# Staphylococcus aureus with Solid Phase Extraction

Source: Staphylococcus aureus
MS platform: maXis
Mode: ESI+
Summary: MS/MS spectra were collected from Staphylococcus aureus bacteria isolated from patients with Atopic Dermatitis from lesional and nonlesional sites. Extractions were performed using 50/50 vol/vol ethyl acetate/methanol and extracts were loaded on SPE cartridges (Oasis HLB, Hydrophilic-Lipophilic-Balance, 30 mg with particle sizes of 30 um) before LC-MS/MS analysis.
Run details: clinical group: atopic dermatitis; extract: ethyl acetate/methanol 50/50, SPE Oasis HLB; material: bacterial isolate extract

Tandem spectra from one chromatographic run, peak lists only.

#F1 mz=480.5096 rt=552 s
m_z: [221.1474,227.0879,240.2335,256.2561,377.3883,406.2606,478.3126]
I: [1000,589,892,625,625,571,536]

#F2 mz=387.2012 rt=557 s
m_z: [100.0980,220.0374,288.1219,339.2259,341.1938,342.1988,358.1290,385.1757,385.2538]
I: [545,651,697,940,212,530,515,697,1000]

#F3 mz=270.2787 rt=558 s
m_z: [99.0796,270.2779]
I: [108,1000]

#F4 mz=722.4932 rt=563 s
m_z: [117.0899,179.1045,197.1609,327.0778,359.2108,363.1812,383.1471,439.2062,495.2622,496.2740,496.3324,497.3123,551.3100,552.3432,607.3914,608.3893,609.4061,663.4542,664.4559,665.4127,665.4728,685.4494]
I: [127,90,98,96,82,114,125,592,456,191,80,84,462,98,386,289,104,1000,424,94,92,157]

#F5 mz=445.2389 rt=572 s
m_z: [107.9663,125.0956,250.9087,253.1381,277.0964,399.2260,443.3088,443.3389]
I: [338,1000,577,662,535,423,718,310]

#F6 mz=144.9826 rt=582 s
m_z: [103.9515,121.9630,144.9794]
I: [172,1000,510]

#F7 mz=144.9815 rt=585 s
m_z: [121.9663,144.9813]
I: [729,1000]

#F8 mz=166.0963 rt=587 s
m_z: [124.0839,166.0967]
I: [138,1000]

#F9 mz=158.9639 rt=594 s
m_z: [90.9767,158.9609]
I: [1000,101]

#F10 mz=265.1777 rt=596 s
m_z: [142.0971,148.0841,158.0998,165.1179,166.0945,166.1122,206.1400,207.1243,265.1790]
I: [86,130,132,92,119,73,974,471,1000]

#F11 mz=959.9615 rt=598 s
m_z: [288.9159,365.0130,378.9001,448.9380,502.5967,576.1599,831.6957,833.0501,853.9877,906.5002,917.4710,950.4210,957.9753,959.9642]
I: [60,21,30,21,18,42,13,29,22,25,12,25,25,1000]

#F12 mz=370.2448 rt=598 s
m_z: [107.0609,124.0902,148.0851,188.1198,221.9209,232.8595,240.9258,247.1285,247.1714,248.1767,254.1219,300.8457,309.9524,352.0369,359.2300,366.7696]
I: [204,1000,141,132,58,157,105,88,774,198,130,124,174,110,116,36]

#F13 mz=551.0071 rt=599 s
m_z: [115.9625,133.9516,133.9678,151.9764,196.9472,210.8902,232.9411,247.9852,248.9193,249.9259,258.9592,268.9193,321.9036,321.9323,342.9368,392.6519,440.7901,453.9484,501.2732,507.9885,529.4838,545.9774]
I: [1000,585,660,547,500,557,576,623,490,538,500,576,519,509,660,538,481,849,528,528,651,500]
